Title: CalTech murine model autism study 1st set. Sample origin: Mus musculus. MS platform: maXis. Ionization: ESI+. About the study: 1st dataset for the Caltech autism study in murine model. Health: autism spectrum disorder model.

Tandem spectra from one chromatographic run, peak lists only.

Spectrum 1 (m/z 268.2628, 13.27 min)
     peak       m/z  Relative
-----------------------------
        1  268.2640       999
        2  231.0554        52
        3  226.2417       109
        4  225.1085       109
        5  221.1223       142
        6  212.1465        99
        7  209.0669        90
        8  206.8891        80
        9  186.1528       142
       10  186.1145       114
       11  165.0701        85
       12  153.1612       166
       13  137.0537       123
       14  111.1136       133
       15   83.0835       114
       16   82.9449       118

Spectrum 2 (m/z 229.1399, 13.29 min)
     peak       m/z  Relative
-----------------------------
        1  229.1395       999
        2  209.1665        82
        3  193.9802        63
        4  190.0892        66
        5  189.1142       121
        6  188.1149        63
        7  181.9788        79
        8  160.9131        71
        9  147.9822        55
       10  142.9910        74
       11  129.9697        68
       12  128.0613        89
       13  119.9761        74
       14  118.9708        58
       15  117.9793        29

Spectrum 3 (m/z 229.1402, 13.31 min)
     peak       m/z  Relative
-----------------------------
        1  229.1413       999
        2  214.1002        61
        3  213.1037        75
        4  211.1248        50
        5  189.1121        69
        6  188.2104        58
        7  186.9847        61
        8  186.9467        50
        9  184.8937       102
       10  169.9777        58
       11  163.9693        61
       12  145.0879        83
       13   91.9778        42

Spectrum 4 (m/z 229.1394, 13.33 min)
     peak       m/z  Relative
-----------------------------
        1  229.1413       999
        2  211.1265       108
        3  189.1297        46
        4  170.0896        37
        5  163.9652        77
        6  148.0777        56
        7  144.9861        62
        8  141.9846        31

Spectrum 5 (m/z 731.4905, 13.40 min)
     peak       m/z  Relative
-----------------------------
        1  731.4910       195
        2  729.5333        22
        3  728.5007        42
        4  727.9797        25
        5  705.4457        21
        6  688.4428        82
        7  687.4421       726
        8  687.3676        34
        9  686.4390       486
       10  685.4235        25
       11  663.4464        23
       12  551.3279        27
       13  495.2640        25
       14  185.0771        51
       15  184.0724       999
       16  146.9829        40
       17  125.0001        28

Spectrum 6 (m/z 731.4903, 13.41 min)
     peak       m/z  Relative
-----------------------------
        1  731.4921       117
        2  729.5293        34
        3  728.5167        40
        4  688.4427        78
        5  687.4404       524
        6  686.4392       277
        7  685.4372        28
        8  663.4545        22
        9  185.0762        66
       10  184.0726       999
       11  124.9993        33

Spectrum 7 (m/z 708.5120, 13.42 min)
     peak       m/z  Relative
-----------------------------
        1  708.5140       597
        2  706.5440       277
        3  705.4713        92
        4  664.4447       172
        5  663.4530       540
        6  608.3968       159
        7  607.3876       465
        8  589.5349       234
        9  588.5415       196
       10  552.3280       153
       11  551.3297       407
       12  496.2708       268
       13  495.2680       483
       14  439.2029       232
       15  383.1385       215
       16  327.0764       111
       17  185.0756        64
       18  184.0739       999

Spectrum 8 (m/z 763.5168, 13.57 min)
     peak       m/z  Relative
-----------------------------
        1  763.5072       311
        2  761.6163        44
        3  761.5429        32
        4  760.5825       354
        5  760.5208        73
        6  759.5775       214
        7  719.4526        63
        8  674.1468        38
        9  628.5456        34
       10  627.5350       264
       11  577.5134        64
       12  441.2433        36
       13  415.2020        48
       14  185.0756       159
       15  184.0716       931
       16  182.9788        32
       17  124.9981       135
       18  101.0701       999

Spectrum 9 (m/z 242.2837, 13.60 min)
     peak       m/z  Relative
-----------------------------
        1  242.2858       999
        2  203.8981        97
        3  200.1380        61
        4  199.2237        36
        5  186.2243        61
        6  148.1137        79
        7  115.9728        73
        8  107.9619       109
        9   90.9754       103
       10   85.0997        73

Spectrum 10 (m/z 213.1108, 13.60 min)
     peak       m/z  Relative
-----------------------------
        1  213.1130       999
        2  199.1155       114
        3  172.0880        97
        4  170.1873       275
        5  154.0866        68
        6  153.1588        93
        7  135.1149        51
        8  130.0848       995
        9  129.0473       119
       10  127.9841       135
       11  111.1159       114

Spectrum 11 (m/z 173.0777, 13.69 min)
     peak       m/z  Relative
-----------------------------
        1  173.0787       999
        2  151.9309        65
        3  147.0874        71
        4  131.9291       188
        5  115.0517        39

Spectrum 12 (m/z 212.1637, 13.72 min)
     peak       m/z  Relative
-----------------------------
        1  212.1671       940
        2  170.1922       279
        3  155.1740       121
        4  154.1666        88
        5  141.9675        77
        6  139.1069        95
        7  135.1149       107
        8  131.0886       103
        9  130.0843       999
       10   97.1013       136
       11   89.0604       103
       12   84.0836        70
       13   83.0840        77

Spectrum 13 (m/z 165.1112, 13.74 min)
     peak       m/z  Relative
-----------------------------
        1  165.1109       999
        2  149.1017        40
        3  148.0895        77
        4  145.9541        95
        5  124.0888       522
        6   84.0471        69
        7   83.0602       123
        8   80.9454        92

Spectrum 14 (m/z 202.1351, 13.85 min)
     peak       m/z  Relative
-----------------------------
        1  202.1372       999
        2  197.9842        86
        3  164.9244        45
        4  135.0023       115
        5  133.1107       115
        6  121.0624        82
        7  120.0544       156

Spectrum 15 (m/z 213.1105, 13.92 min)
     peak       m/z  Relative
-----------------------------
        1  213.1097       999
        2  210.1510       134
        3  171.1939       102
        4  170.1919       148
        5  153.1604       130
        6  143.9797        60
        7  133.9286        81
        8  131.0885       141
        9  130.0852       851
       10  111.1178        81
       11   83.0850        84
       12   82.9414        74

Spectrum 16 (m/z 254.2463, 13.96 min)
     peak       m/z  Relative
-----------------------------
        1  254.2488       999
        2  214.1521       100
        3  212.2399       212
        4  196.1618        89
        5  172.0975       301
        6  155.0725       100
        7  140.9035        93
        8  123.0359       111
        9  100.1143        93
       10   90.9745       111
       11   82.9435        82
       12   80.9484       286

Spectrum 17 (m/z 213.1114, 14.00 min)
     peak       m/z  Relative
-----------------------------
        1  198.0924       123
        2  180.0978        95
        3  173.1070        82
        4  171.1967        99
        5  170.1878       136
        6  154.0585        90
        7  153.1611       152
        8  149.9401        70
        9  146.0433       127
       10  141.0709        78
       11  130.0855       999
       12   96.9218        49
       13   87.0468       173

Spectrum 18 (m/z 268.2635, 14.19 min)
     peak       m/z  Relative
-----------------------------
        1  268.2598       999
        2  235.1120       108
        3  226.2502       193
        4  226.0267        89
        5  210.8837        89
        6  208.1797       104
        7  198.8554        71
        8  182.8980        63
        9  164.9300       108
       10  140.9025       171
       11  138.1335        63
       12  135.0034       134
       13  111.0541        89
       14  108.0680        85
       15   90.9779       100
       16   84.0851        89
       17   82.9428        97
       18   80.9467        85

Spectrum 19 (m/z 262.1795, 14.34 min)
     peak       m/z  Relative
-----------------------------
        1  262.1767       999
        2  245.8953        38
        3  245.1543        67
        4  228.8935        53
        5  220.1686        34
        6  219.0866        57
        7  218.1589        93
        8  189.0917        53
        9  176.0041        50
       10  164.1073        46
       11  161.0948        59
       12  146.9996        31
       13  134.9986        46
       14  124.0833        53
       15  123.0438        53
       16   80.9474        34

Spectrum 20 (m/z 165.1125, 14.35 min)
     peak       m/z  Relative
-----------------------------
        1  165.1094       999
        2  149.0694       130
        3  148.0809        88
        4  147.0897        84
        5  126.1130       107
        6  124.0885       335
        7  120.0772       121
        8  119.9765       139
        9  115.9588       107
       10  107.9684       102
       11  106.0701       260
       12   80.9467       112

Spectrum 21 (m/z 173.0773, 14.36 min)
     peak       m/z  Relative
-----------------------------
        1  173.0762       999
        2  166.1875       127
        3  148.9861       107
        4  133.9239        50
        5  131.9273       123
        6  112.1072       100
        7  107.9668        87
        8   87.0361        70

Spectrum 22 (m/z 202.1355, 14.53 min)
     peak       m/z  Relative
-----------------------------
        1  202.1348       999
        2  197.9935        79
        3  177.9803        45
        4  164.0740        51
        5  161.9666        62
        6  156.1086        59
        7  138.9662        51
        8  133.9875        56
        9  133.9672        45
       10  122.0539       180
       11  121.0551        39
       12  120.0579       270
       13   82.9450        59
       14   81.0309        53

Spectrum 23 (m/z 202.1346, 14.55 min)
     peak       m/z  Relative
-----------------------------
        1  162.0950        53
        2  159.0891        67
        3  143.0570        58
        4  135.0023        67
        5  122.0565       120
        6  121.0560        31
        7  120.0566       999
        8  109.0632        67

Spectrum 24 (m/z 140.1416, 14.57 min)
     peak       m/z  Relative
-----------------------------
        1  140.1422       999
        2  121.0726       124
        3  102.9506        87
        4   98.0701       105
        5   82.9464        55
        6   80.9471       119

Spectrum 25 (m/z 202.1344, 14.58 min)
     peak       m/z  Relative
-----------------------------
        1  202.1334       999
        2  174.9920        41
        3  169.0531        57
        4  163.0845        57
        5  161.9521        57
        6  161.0922        57
        7  159.9675        50
        8  159.0885        57
        9  150.9726        41
       10  146.0746        43
       11  141.9325        60
       12  135.0168        77
       13  123.1141        50
       14  122.0521        93
       15  121.0630        69
       16  120.0562       671
       17  103.0892        81
       18  102.0605        98

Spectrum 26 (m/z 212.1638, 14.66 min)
     peak       m/z  Relative
-----------------------------
        1  212.1611       999
        2  200.8672        56
        3  171.1924       170
        4  171.0818        53
        5  170.1895       257
        6  156.0974       127
        7  153.1614       140
        8  152.0776        45
        9  136.0058        80
       10  133.0354        69
       11  130.0852       903
       12  101.0648        34
       13   98.1034        72

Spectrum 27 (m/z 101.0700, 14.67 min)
     peak       m/z  Relative
-----------------------------
        1  101.0701       999
        2   98.0060       190
        3   90.9511        47
        4   89.9977        40
        5   89.0037       303

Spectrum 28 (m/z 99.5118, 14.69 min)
     peak       m/z  Relative
-----------------------------
        1   98.0051        71
        2   97.0084       999
        3   96.0092        52
        4   92.9469        48
        5   90.9438        64
        6   88.0048       200
        7   87.0025        87

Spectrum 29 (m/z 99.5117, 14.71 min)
     peak       m/z  Relative
-----------------------------
        1   98.0064       380
        2   97.0086       999
        3   96.0081       371
        4   92.9900        43
        5   90.9490        82
        6   89.0020       102
        7   88.0039       578
        8   87.9712        52
        9   87.0039       677
       10   79.9935        65
       11   78.9979       126
       12   77.9993       111

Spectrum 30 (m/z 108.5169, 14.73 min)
     peak       m/z  Relative
-----------------------------
        1  107.0152        70
        2  105.0151        49
        3  104.0164        46
        4   99.0134       234
        5   98.0125       414
        6   97.0079       125
        7   96.0090       406
        8   95.0112       213
        9   90.8997        59
       10   90.8940        44
       11   87.0607        95
       12   87.0039       999
       13   86.0049        78
       14   77.9975       325
       15   77.0002        68

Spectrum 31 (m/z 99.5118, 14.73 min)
     peak       m/z  Relative
-----------------------------
        1   98.0084       312
        2   97.0089       923
        3   96.1215        55
        4   96.0084       837
        5   95.9778        48
        6   93.0012        62
        7   92.9488       197
        8   90.9463        38
        9   88.0048       728
       10   87.0038       999
       11   82.9956        62
       12   78.9997       257
       13   77.9997       150

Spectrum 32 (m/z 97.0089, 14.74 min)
     peak       m/z  Relative
-----------------------------
        1   95.0112       244
        2   87.0975       251
        3   87.0842       115
        4   87.0050       999
        5   86.0063       367

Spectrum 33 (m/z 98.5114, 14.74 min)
     peak       m/z  Relative
-----------------------------
        1   97.0094       371
        2   96.0090       831
        3   95.9759        28
        4   95.0083        41
        5   94.9389        28
        6   90.9473        44
        7   89.9426        29
        8   89.0097        57
        9   88.0043        93
       10   87.0728        41
       11   87.0037       999
       12   86.0062        45
       13   82.9867        20
       14   77.9976        86

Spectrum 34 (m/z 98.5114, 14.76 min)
     peak       m/z  Relative
-----------------------------
        1   97.0089       166
        2   96.9334        62
        3   96.0654        36
        4   96.0087       881
        5   95.9797        29
        6   95.0109       113
        7   90.9477        37
        8   88.9976        49
        9   88.0033        40
       10   87.0035       999
       11   86.0061        93
       12   78.9968        47
       13   78.0008       145
       14   77.0001        42

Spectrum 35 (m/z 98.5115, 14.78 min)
     peak       m/z  Relative
-----------------------------
        1   97.0099       212
        2   96.0086       576
        3   95.0122        87
        4   89.0064        24
        5   87.0034       999
        6   86.8624        28
        7   86.0074        55
        8   82.9968        30
        9   78.0008        59

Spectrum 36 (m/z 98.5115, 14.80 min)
     peak       m/z  Relative
-----------------------------
        1   97.0068       136
        2   96.0084       999
        3   95.0097        79
        4   90.9450        95
        5   88.0046        83
        6   87.0037       895
        7   86.0151        50
        8   83.0826        42
        9   77.9969       135

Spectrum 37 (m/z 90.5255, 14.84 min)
     peak       m/z  Relative
-----------------------------
        1   88.0214        25
        2   87.0036       999
        3   77.9990        51

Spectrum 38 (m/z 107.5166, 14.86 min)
     peak       m/z  Relative
-----------------------------
        1   99.9473       571
        2   98.0149       942
        3   94.9954       371
        4   93.0193       799
        5   86.0072       999

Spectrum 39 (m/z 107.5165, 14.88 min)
     peak       m/z  Relative
-----------------------------
        1  104.0044       296
        2   96.0127       230
        3   95.0108       999
        4   93.0222       318
        5   88.9759       461
        6   86.0042       768
        7   84.0126       176

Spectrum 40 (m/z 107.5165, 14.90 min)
     peak       m/z  Relative
-----------------------------
        1   95.0089        74
        2   93.0181       999
        3   86.0061       419

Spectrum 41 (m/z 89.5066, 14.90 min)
     peak       m/z  Relative
-----------------------------
        1   87.0034       999
        2   86.0065        72
        3   82.9960        36
        4   77.9990        59
        5   77.0009        22

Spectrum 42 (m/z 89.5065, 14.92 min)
     peak       m/z  Relative
-----------------------------
        1   87.0034       999
        2   86.0050       117
        3   82.9963        21
        4   77.9982       121

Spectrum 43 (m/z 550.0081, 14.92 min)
     peak       m/z  Relative
-----------------------------
        1  538.4978        76
        2  537.9941        32
        3  536.9946        42
        4  527.9919        75
        5  527.4940       357
        6  526.9921       999
        7  526.4976        48
        8  526.0009        87
        9  454.9334        34
       10  321.9281        32
       11  319.9330        29
       12  247.9326        50
       13  229.9196        28
       14  175.9898        31
       15  155.9792        32
       16  133.9686       133
       17  115.9588       231
       18  113.9609        27

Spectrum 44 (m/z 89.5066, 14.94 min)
     peak       m/z  Relative
-----------------------------
        1   87.0036       999
        2   86.0055       102
        3   77.9982        76

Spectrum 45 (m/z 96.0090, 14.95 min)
     peak       m/z  Relative
-----------------------------
        1   96.0093       603
        2   94.0117        27
        3   90.9471        74
        4   87.0042       999
        5   86.0059       315
        6   81.0036        22
        7   77.9979        43
        8   77.0380        31

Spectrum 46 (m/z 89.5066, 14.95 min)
     peak       m/z  Relative
-----------------------------
        1   87.0039       999
        2   86.0061        45
        3   77.9989        80

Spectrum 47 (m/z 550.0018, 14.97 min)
     peak       m/z  Relative
-----------------------------
        1  538.4922        34
        2  527.9935        86
        3  527.4899       192
        4  526.9916       999
        5  526.4954        37
        6  525.9955        54
        7  518.4933        35
        8  517.9850        43
        9  471.4917        37
       10  470.9852        41
       11  321.9283        32
       12  319.9284        42
       13  248.9172        36
       14  247.9312        76
       15  151.9779        30
       16  133.9703       140
       17  115.9591        71
       18   74.9330        54

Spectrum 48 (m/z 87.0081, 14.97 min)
     peak       m/z  Relative
-----------------------------
        1   84.9581       933
        2   81.9359       152
        3   77.9985       999
        4   74.9393        78

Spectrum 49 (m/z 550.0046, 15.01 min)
     peak       m/z  Relative
-----------------------------
        1  540.5018        44
        2  539.5069       106
        3  538.9984       167
        4  538.5010       999
        5  538.0005        21
        6  537.5016       103
        7  527.9945        50
        8  527.4944       189
        9  526.9913       896
       10  526.5004        21
       11  525.9945        58
       12  517.9839        23
       13  454.9391        28
       14  184.9489        21
       15  166.9396        28
       16  133.9685        77
       17  115.9587       130
       18   92.9428        23
